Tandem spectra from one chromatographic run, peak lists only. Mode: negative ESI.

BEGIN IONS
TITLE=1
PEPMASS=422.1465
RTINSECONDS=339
88.0413 100
130.0601 46
269.0913 46
116.0468 37
227.0806 37
269.1005 28
130.0745 19
154.0633 19
241.0917 19
283.1107 19
283.1202 19
59.0171 9
74.0208 9
89.0223 9
112.0464 9
152.0312 9
177.0336 9
182.0416 9
198.9547 9
199.0756 9
227.0594 9
233.0824 9
END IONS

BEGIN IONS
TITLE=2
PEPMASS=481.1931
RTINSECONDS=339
260.1089 100
164.0695 68
343.1334 41
361.1519 28
283.1226 25
88.0426 24
241.0917 24
96.0071 14
112.0538 14
130.0585 14
179.0416 14
261.0843 14
137.0371 9
152.0416 9
202.0706 9
265.0956 9
299.0903 9
328.1189 9
361.1278 9
463.1722 9
42.0007 5
59.0138 5
END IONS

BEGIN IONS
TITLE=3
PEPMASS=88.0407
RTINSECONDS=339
88.0413 100
45.0001 50
END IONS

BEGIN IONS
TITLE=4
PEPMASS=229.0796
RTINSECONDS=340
74.0256 100
118.0503 43
88.0413 16
END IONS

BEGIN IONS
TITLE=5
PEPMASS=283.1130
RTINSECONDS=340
88.0399 100
130.0617 6
112.0538 3
END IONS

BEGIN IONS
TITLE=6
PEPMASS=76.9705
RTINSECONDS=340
59.9675 100
76.9691 100
END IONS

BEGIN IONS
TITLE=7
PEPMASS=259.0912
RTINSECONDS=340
118.0503 100
74.0244 98
140.0354 3
END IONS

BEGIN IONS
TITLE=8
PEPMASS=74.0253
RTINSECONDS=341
74.0269 100
END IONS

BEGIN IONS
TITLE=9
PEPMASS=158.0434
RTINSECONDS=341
74.0221 100
59.0160 75
61.9876 50
56.0144 25
60.0177 25
68.0475 25
END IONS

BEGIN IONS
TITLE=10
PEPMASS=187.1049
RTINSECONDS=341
59.0139 100
97.0647 100
58.0314 50
74.0257 50
89.0423 50
123.0800 50
125.0945 50
125.1039 50
145.0955 50
END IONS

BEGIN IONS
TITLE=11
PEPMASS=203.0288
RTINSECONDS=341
61.9876 100
74.0233 15
118.0536 5
45.9954 2
END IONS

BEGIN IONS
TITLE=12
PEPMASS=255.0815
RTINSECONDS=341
74.0233 100
72.9921 9
116.0439 9
61.9843 5
88.0388 5
89.0463 5
98.0292 5
118.0520 5
END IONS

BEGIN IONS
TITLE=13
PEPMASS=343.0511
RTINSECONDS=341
118.0520 100
74.0245 45
140.0323 33
157.0286 19
237.0466 19
88.0427 15
191.0090 15
193.0164 15
78.9580 10
113.0214 10
138.9901 10
147.0178 10
171.0043 10
192.9930 10
217.0020 10
235.0110 10
235.0454 10
235.0627 10
281.0744 10
101.0192 5
116.0666 5
118.9790 5
END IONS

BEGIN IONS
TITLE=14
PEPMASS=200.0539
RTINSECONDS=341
74.0281 100
118.0536 24
59.0160 2
END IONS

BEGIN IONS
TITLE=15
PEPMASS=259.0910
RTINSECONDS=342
74.0257 100
118.0505 92
140.0323 2
END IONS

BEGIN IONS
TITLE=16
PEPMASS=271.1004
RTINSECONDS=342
118.0520 100
88.0388 67
74.0245 66
130.0491 5
130.0651 4
END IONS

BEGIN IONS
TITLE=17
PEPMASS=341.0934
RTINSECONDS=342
118.0505 100
74.0233 15
259.0927 5
END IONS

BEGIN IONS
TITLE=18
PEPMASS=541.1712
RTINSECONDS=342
259.0905 100
118.0490 32
215.0668 3
388.1470 2
END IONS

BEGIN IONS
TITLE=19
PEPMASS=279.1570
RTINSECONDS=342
118.0520 100
74.0257 49
END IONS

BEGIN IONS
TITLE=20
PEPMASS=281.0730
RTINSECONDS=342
118.0520 100
74.0269 71
144.9973 13
140.0339 8
43.0213 5
72.0467 5
101.0318 5
123.0113 5
138.0209 5
171.0372 5
74.9911 3
75.9102 3
88.0348 3
96.0402 3
98.9984 3
130.0345 3
137.0849 3
140.0139 3
142.9807 3
147.0109 3
147.0211 3
163.0112 3
END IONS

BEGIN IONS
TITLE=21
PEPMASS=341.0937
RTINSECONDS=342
118.0504 100
74.0269 25
259.0926 5
END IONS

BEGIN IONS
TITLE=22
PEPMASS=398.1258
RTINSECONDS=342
118.0520 100
116.0483 24
74.0269 23
257.0813 18
259.0881 18
215.0626 7
239.0736 4
98.0347 2
200.0484 2
END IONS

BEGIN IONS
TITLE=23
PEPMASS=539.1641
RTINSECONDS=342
118.0504 100
259.0881 78
257.0880 34
74.0269 9
281.0695 9
116.0438 4
215.0626 4
235.0216 4
260.0865 4
290.0375 4
308.0309 4
END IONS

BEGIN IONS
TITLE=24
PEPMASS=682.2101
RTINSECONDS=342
259.0903 100
118.0489 10
400.1306 9
260.0932 2
END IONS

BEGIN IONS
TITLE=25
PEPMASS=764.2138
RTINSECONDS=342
259.0926 100
400.1306 12
482.1422 6
118.0535 5
541.1657 5
682.2010 5
260.0932 3
704.1679 3
200.0524 2
260.1023 2
341.0908 2
563.1546 2
623.1675 2
704.1866 2
END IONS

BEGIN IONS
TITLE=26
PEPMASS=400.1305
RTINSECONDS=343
118.0504 100
259.0903 33
74.0257 9
215.0605 4
END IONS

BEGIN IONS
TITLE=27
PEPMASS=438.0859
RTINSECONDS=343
118.0489 100
259.0881 53
215.0708 7
74.0245 3
260.1000 3
END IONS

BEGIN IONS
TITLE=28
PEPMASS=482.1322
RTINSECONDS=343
259.0926 100
118.0504 65
200.0544 5
215.0605 5
74.0245 3
119.0541 3
260.0910 3
279.0684 3
164.0714 2
281.0695 2
END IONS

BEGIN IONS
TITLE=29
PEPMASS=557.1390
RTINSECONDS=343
259.0926 100
118.0550 23
498.2631 12
260.0887 7
74.0305 5
215.0564 5
258.2835 5
275.0688 5
383.2183 5
74.0196 2
132.0355 2
364.2455 2
382.2287 2
382.2397 2
383.2320 2
383.2485 2
498.2443 2
END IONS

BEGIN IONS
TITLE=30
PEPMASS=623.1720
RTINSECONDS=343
259.0903 100
118.0504 5
400.1277 4
200.0504 3
215.0708 3
341.0986 3
END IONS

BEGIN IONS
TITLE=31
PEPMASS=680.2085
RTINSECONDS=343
259.0903 100
257.0903 11
398.1262 8
260.0978 6
400.1446 6
556.0049 6
118.0565 4
END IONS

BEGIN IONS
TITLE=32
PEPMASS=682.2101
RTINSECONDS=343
259.0903 100
400.1334 18
118.0489 5
541.1592 4
260.0932 3
END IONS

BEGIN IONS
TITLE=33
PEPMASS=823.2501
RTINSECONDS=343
259.0881 100
541.1755 20
400.1306 13
682.2120 5
260.0955 4
823.2587 3
118.0535 2
258.2948 2
542.1631 2
563.1512 2
704.1940 2
END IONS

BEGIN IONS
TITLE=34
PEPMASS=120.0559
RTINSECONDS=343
59.0160 100
60.0198 45
74.0305 21
76.0363 7
END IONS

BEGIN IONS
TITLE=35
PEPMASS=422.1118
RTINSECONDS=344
118.0504 100
259.0926 43
123.0191 23
215.0625 11
237.0443 11
281.0671 11
290.0375 11
74.0269 8
191.0088 8
260.0298 8
93.9939 6
119.0571 6
140.0339 6
171.0391 6
193.0163 6
261.0118 6
281.0860 6
288.0165 6
334.0558 6
142.0029 3
142.0129 3
148.0264 3
END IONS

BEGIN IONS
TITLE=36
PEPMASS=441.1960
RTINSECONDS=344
118.0520 100
113.0228 19
74.0244 9
397.1707 7
161.0491 6
323.1746 3
89.0290 3
252.1018 3
END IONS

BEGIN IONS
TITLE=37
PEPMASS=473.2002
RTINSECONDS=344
314.1424 100
429.1651 50
473.1995 48
354.1130 17
186.0889 11
411.1561 10
272.1380 6
296.1258 6
315.1443 6
114.0183 5
131.0492 5
430.1699 5
109.0401 3
118.0489 3
129.0701 3
161.0420 3
200.1060 3
201.0971 3
207.0486 3
259.0858 3
316.1204 3
355.1053 3
END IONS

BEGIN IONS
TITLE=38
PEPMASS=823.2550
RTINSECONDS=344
259.0903 100
541.1689 32
595.1271 31
134.0468 14
682.2230 8
328.0377 7
460.0961 7
704.1902 7
118.0474 5
400.1249 5
572.0997 5
682.1936 5
260.0978 3
542.1729 3
572.0795 3
596.1353 3
596.1593 3
END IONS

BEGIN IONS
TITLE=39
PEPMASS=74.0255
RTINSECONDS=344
74.0269 100
45.0002 25
END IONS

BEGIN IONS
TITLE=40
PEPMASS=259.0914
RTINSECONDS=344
74.0244 100
118.0504 86
140.0356 2
END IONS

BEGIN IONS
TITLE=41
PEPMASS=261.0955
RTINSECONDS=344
118.0520 100
74.0257 95
120.0573 10
140.0322 8
76.0290 7
75.0288 5
119.0525 3
END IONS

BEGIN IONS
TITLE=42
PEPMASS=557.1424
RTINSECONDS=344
259.0903 100
118.0474 24
182.0645 7
260.0932 5
416.0913 5
74.0244 2
113.0198 2
119.0556 2
120.0543 2
130.0890 2
215.0605 2
231.0298 2
275.0502 2
276.0835 2
END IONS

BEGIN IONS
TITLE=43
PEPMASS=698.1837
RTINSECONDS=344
595.1442 100
259.0926 86
134.0484 34
328.0249 11
346.0602 8
400.1249 8
460.0750 8
596.1182 8
400.1502 5
541.1689 5
557.1353 5
596.1593 5
118.0459 3
210.9916 3
257.0858 3
260.0978 3
275.0688 3
346.0289 3
400.1109 3
461.0701 3
461.0912 3
END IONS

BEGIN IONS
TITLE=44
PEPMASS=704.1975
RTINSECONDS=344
259.0971 100
595.1511 34
563.1412 28
400.1221 21
422.0976 21
660.1597 21
118.0489 14
378.0863 14
400.1390 14
519.1247 14
660.1813 14
200.0524 7
215.0564 7
258.2767 7
328.0402 7
346.0524 7
422.1236 7
475.0720 7
519.1023 7
541.1395 7
563.0812 7
595.1031 7
END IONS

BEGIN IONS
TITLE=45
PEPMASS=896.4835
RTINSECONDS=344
896.4730 100
259.0790 3
563.1512 3
595.1133 3
595.1648 1
893.6479 1
END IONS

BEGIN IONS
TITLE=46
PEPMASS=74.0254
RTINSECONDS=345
74.0269 100
END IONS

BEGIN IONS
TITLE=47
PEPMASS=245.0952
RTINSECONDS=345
100.0217 100
144.0496 54
78.9579 16
72.0288 9
152.9978 8
43.0001 6
72.0109 5
99.0236 5
171.0023 5
96.9678 3
100.0568 3
END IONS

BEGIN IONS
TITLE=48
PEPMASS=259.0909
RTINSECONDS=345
118.0504 100
74.0257 100
140.0339 3
END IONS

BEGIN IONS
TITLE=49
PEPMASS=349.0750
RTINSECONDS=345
173.0924 100
118.0520 32
113.0288 22
131.0797 22
182.0531 22
110.9870 16
74.0232 11
78.9617 11
138.0655 11
71.0081 5
85.0273 5
89.0223 5
98.9943 5
99.0068 5
195.0872 5
314.0577 5
END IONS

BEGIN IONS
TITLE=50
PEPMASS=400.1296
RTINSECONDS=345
118.0504 100
259.0903 30
74.0245 7
215.0605 3
END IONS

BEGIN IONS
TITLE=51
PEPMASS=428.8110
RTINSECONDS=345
185.0954 100
259.0948 34
118.0504 25
89.0223 17
141.1034 17
259.1039 17
406.1795 17
59.0117 8
74.0220 8
101.0262 8
113.0198 8
116.0741 8
117.0176 8
407.1854 8
END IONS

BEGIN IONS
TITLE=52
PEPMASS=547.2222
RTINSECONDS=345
406.1738 100
185.0897 29
428.1730 14
308.1172 9
428.1556 9
186.0946 5
242.0746 5
259.0881 5
406.1143 5
407.1741 5
407.1882 5
END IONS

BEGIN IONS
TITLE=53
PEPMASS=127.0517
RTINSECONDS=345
40.0212 100
END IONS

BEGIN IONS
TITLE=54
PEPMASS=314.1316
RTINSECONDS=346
173.0942 100
118.0520 61
74.0245 33
131.0830 32
78.9579 18
110.9885 12
182.0569 9
99.0082 9
82.0415 5
128.0330 5
195.0715 5
138.0704 4
147.0433 4
164.0714 4
109.0430 3
129.1037 3
164.0499 3
END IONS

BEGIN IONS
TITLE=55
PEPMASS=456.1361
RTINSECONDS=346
315.0945 100
118.0489 61
316.1030 18
74.0257 12
241.0002 12
241.0111 12
78.9554 6
113.0228 6
119.0541 6
135.0296 6
144.0513 6
144.0732 6
241.0264 6
259.0858 6
260.0865 6
297.0696 6
314.0552 6
315.1369 6
316.1529 6
337.0803 6
337.1035 6
END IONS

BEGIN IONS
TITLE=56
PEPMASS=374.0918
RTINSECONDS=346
61.9864 100
88.0413 4
118.0443 4
45.9963 2
59.0138 2
87.0487 2
158.0903 2
182.0569 2
186.1214 2
252.1084 2
END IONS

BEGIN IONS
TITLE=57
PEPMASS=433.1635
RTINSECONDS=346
118.0474 100
119.0556 100
182.0588 100
101.0275 75
74.0281 50
113.0242 50
114.0288 50
231.0319 50
245.0416 50
99.0082 25
115.0333 25
120.0512 25
161.0384 25
163.0471 25
176.0050 25
179.0793 25
183.0536 25
224.0860 25
253.0978 25
275.0548 25
292.0751 25
END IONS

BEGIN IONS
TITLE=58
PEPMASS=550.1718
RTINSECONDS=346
259.0880 100
118.0535 31
268.0943 31
127.0586 12
74.0293 6
111.0180 6
112.0122 6
118.0397 6
200.0503 6
354.0944 6
365.0262 6
409.1270 6
END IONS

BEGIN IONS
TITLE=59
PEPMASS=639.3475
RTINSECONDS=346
639.3432 100
259.0948 2
369.1830 1
357.2134 1
637.3409 1
END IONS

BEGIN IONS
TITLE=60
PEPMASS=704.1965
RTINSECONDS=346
639.3397 100
259.0880 18
640.3420 7
422.1090 4
118.0504 2
369.1912 2
414.2360 2
519.1246 2
563.1345 2
END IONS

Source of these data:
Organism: Homo sapiens
Mass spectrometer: ABI Sciex 6600 TripleTOF
Sample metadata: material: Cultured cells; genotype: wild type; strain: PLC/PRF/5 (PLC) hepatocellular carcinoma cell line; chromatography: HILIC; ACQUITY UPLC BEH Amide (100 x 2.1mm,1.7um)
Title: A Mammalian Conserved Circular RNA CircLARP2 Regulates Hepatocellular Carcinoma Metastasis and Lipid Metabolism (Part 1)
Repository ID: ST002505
